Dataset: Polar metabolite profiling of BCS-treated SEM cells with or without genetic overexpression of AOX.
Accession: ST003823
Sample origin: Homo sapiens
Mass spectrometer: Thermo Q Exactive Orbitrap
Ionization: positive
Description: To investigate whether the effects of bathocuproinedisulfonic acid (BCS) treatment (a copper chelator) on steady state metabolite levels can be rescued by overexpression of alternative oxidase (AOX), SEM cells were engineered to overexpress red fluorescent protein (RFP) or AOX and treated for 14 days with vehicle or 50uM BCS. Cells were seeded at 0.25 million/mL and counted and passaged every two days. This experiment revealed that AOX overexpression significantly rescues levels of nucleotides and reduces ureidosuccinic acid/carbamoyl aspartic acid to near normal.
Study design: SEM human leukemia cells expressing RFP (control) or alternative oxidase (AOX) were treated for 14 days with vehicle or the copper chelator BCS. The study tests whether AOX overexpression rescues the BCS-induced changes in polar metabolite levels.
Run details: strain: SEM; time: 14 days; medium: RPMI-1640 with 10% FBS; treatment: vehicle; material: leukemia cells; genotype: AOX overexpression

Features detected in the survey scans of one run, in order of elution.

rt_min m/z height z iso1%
18.58 167.106 8.1e4 - -
18.58 344.838 7.6e4 - -
18.58 406.773 6.9e4 - -
18.58 428.819 6.1e4 - -
18.58 528.777 5.7e4 - -
18.58 590.776 5.4e4 - -
18.58 164.897 5.3e4 - -
18.58 626.666 5.0e4 - -
18.58 446.766 4.7e4 - -
18.58 528.713 4.4e4 - -
18.58 421.320 4.4e4 - -
18.58 209.153 3.9e4 - -
18.58 243.980 3.7e4 - -
18.60 338.804 3.6e5 - -
18.60 382.794 1.9e5 - -
18.60 460.742 1.3e5 - -
18.60 504.733 9.7e4 - -
18.60 160.896 8.3e4 - -
18.60 444.793 6.4e4 - -
18.60 666.686 5.5e4 - -
18.60 766.637 4.9e4 - -
18.60 566.730 4.7e4 - -
18.60 750.662 4.5e4 - -
18.60 588.713 4.2e4 - -
18.60 138.091 4.1e4 - -
18.60 628.728 4.0e4 - -
18.60 142.122 3.9e4 - -
18.60 544.687 3.6e4 - -
18.60 238.890 3.5e4 - -
18.60 152.070 3.4e4 - -
18.63 260.857 1.9e5 - -
18.63 420.749 1.7e5 - -
18.63 218.865 1.6e5 - -
18.63 340.802 1.2e5 - -
18.63 102.055 1.1e5 - -
18.63 542.689 9.2e4 - -
18.63 422.747 7.2e4 - -
18.63 606.751 6.7e4 - -
18.63 429.237 5.9e4 - -
18.63 262.855 5.6e4 - -
18.63 247.166 5.2e4 - -
18.63 582.705 5.1e4 - -
18.63 384.792 4.9e4 - -
18.63 704.639 4.0e4 - -
18.63 462.740 3.7e4 - -
18.63 87.044 3.5e4 - -
18.65 354.778 2.9e5 - -
18.65 300.810 2.9e5 - -
18.65 398.767 1.7e5 - -
18.65 356.776 1.1e5 - -
18.65 544.752 7.9e4 - -
18.65 400.765 6.0e4 - -
18.65 176.883 5.5e4 - -
18.65 178.879 4.8e4 - -
18.65 176.866 4.8e4 - -
18.65 744.659 4.2e4 - -
18.65 720.614 3.8e4 - -
18.65 462.766 3.5e4 - -
18.65 123.117 3.5e4 - -
18.68 96.927 5.6e5 - -
18.68 316.784 2.0e5 - -
18.68 180.871 1.3e5 - -
18.68 138.919 1.1e5 - -
18.68 129.138 1.0e5 - -
18.68 360.812 9.7e4 - -
18.68 476.716 8.0e4 - -
18.68 234.839 7.9e4 - -
18.68 378.784 5.3e4 - -
18.68 682.656 4.7e4 - -
18.68 620.659 4.0e4 - -
18.68 478.714 3.6e4 - -
18.71 314.786 4.6e5 - -
18.71 232.841 2.9e5 - -
18.71 460.768 8.7e4 - -
18.71 482.750 7.4e4 - -
18.71 520.708 6.9e4 - -
18.71 176.867 6.8e4 - -
18.71 558.660 6.7e4 - -
18.71 644.704 6.0e4 - -
18.71 176.881 4.3e4 - -
18.71 638.695 4.1e4 - -
18.71 186.149 3.4e4 - -
18.73 276.830 2.3e5 - -
18.73 172.919 7.7e4 - -
18.73 476.742 7.5e4 - -
18.73 278.828 7.0e4 - -
18.73 463.145 4.0e4 - -
18.73 560.658 4.0e4 - -
18.73 782.612 3.9e4 - -
18.73 562.721 3.9e4 - -
18.76 376.786 1.4e5 - -
18.76 436.723 1.2e5 - -
18.76 177.878 1.0e5 - -
18.76 560.722 8.0e4 - -
18.76 660.678 7.4e4 - -
18.76 622.721 7.1e4 - -
18.76 452.697 5.2e4 - -
18.76 636.633 3.7e4 - -
18.78 370.751 1.3e5 - -
18.78 193.143 1.3e5 - -
